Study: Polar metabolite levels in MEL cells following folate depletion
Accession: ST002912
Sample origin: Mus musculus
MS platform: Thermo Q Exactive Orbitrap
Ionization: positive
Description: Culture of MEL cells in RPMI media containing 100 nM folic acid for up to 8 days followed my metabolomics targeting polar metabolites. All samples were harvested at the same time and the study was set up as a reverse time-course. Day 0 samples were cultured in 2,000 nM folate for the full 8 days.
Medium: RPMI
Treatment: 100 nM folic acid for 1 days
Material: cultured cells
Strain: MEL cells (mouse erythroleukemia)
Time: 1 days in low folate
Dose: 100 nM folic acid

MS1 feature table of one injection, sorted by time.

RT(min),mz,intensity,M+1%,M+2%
19.55,736.748,9.7e4,-,-
19.55,252.896,7.3e4,-,-
19.55,218.949,5.9e4,-,-
19.58,224.912,3.3e5,-,-
19.58,185.923,5.9e4,-,-
19.60,478.794,3.7e5,7,14
19.60,186.918,3.7e5,-,-
19.60,268.902,3.6e5,-,-
19.60,396.874,3.2e5,-,-
19.60,228.909,2.7e5,-,-
19.60,518.786,1.5e5,-,-
19.60,584.758,1.4e5,-,-
19.60,580.812,1.1e5,-,-
19.60,686.775,1.1e5,-,-
19.60,624.775,8.9e4,-,-
19.60,500.869,8.6e4,-,-
19.60,730.740,8.4e4,-,-
19.60,708.757,8.4e4,-,-
19.60,646.758,7.6e4,-,-
19.60,602.793,7.5e4,-,-
19.60,664.795,7.0e4,-,-
19.60,668.739,6.8e4,-,-
19.60,394.853,6.3e4,-,-
19.60,690.721,6.2e4,-,-
19.63,94.930,7.9e5,-,-
19.63,372.829,7.9e5,4,14
19.63,412.822,4.9e5,6,15
19.63,558.830,2.4e5,-,-
19.63,456.812,2.1e5,-,-
19.63,496.830,1.8e5,-,-
19.63,518.812,1.6e5,-,-
19.63,540.794,1.2e5,-,-
19.63,600.732,9.0e4,-,-
19.63,196.938,7.8e4,-,-
19.63,562.776,7.6e4,-,-
19.63,578.750,6.3e4,-,-
19.63,662.732,6.1e4,-,-
19.63,350.847,7.2e5,4,14
19.63,434.830,2.4e5,2,12
19.63,412.848,2.2e5,-,-
19.63,534.760,9.7e4,-,-
19.65,494.768,2.8e5,-,-
19.65,146.931,2.0e5,-,-
19.65,222.917,1.5e5,-,-
19.65,178.903,1.3e5,-,-
19.65,218.896,1.2e5,-,-
19.65,104.070,1.2e5,-,-
19.65,240.886,9.3e4,-,-
19.65,284.867,7.9e4,-,-
19.65,618.767,6.9e4,-,-
19.65,678.705,5.5e4,-,-
19.65,144.881,5.5e4,-,-
19.65,616.705,5.4e4,-,-
19.65,202.918,5.3e4,-,-
19.65,428.796,3.0e5,2,27
19.67,388.803,6.2e5,2,19
19.67,328.865,5.4e5,-,-
19.67,510.742,2.5e5,-,-
19.67,574.805,2.2e5,-,-
19.67,512.804,1.7e5,-,-
19.67,488.761,1.7e5,-,-
19.67,472.786,1.6e5,-,-
19.67,284.876,1.5e5,-,-
19.67,596.786,1.3e5,-,-
19.67,550.759,1.1e5,-,-
19.67,330.863,9.9e4,-,-
19.67,534.786,8.9e4,-,-
19.67,680.767,8.3e4,-,-
19.67,430.819,8.1e4,-,-
19.67,696.741,7.9e4,-,-
19.67,344.854,7.7e4,-,-
19.67,490.822,7.6e4,-,-
19.67,634.741,7.5e4,-,-
19.67,572.742,7.1e4,-,-
19.67,556.767,7.0e4,-,-
19.67,718.723,6.4e4,-,-
19.67,390.866,6.3e4,-,-
19.67,576.803,6.0e4,-,-
19.67,304.862,5.9e4,-,-
19.67,198.923,5.3e4,-,-
19.67,594.724,5.3e4,-,-
19.68,366.821,6.6e5,4,21
19.68,450.804,2.3e5,2,-
19.68,446.768,7.5e4,-,-
19.68,490.758,5.5e4,-,-
19.70,244.883,2.6e5,-,-
19.70,444.770,2.5e5,-,-
19.70,156.945,1.7e5,-,-
19.70,612.760,1.4e5,-,-
19.70,712.716,8.6e4,-,-
19.70,734.697,6.8e4,-,-
19.70,650.716,6.7e4,-,-
19.70,468.776,6.6e4,-,-
19.70,512.740,6.3e4,-,-
19.70,528.714,6.1e4,-,-
19.70,694.680,5.5e4,-,-
19.72,404.777,4.3e5,-,-
19.72,428.822,2.6e5,3,-
19.72,80.954,2.6e5,-,-
19.72,590.778,2.5e5,-,-
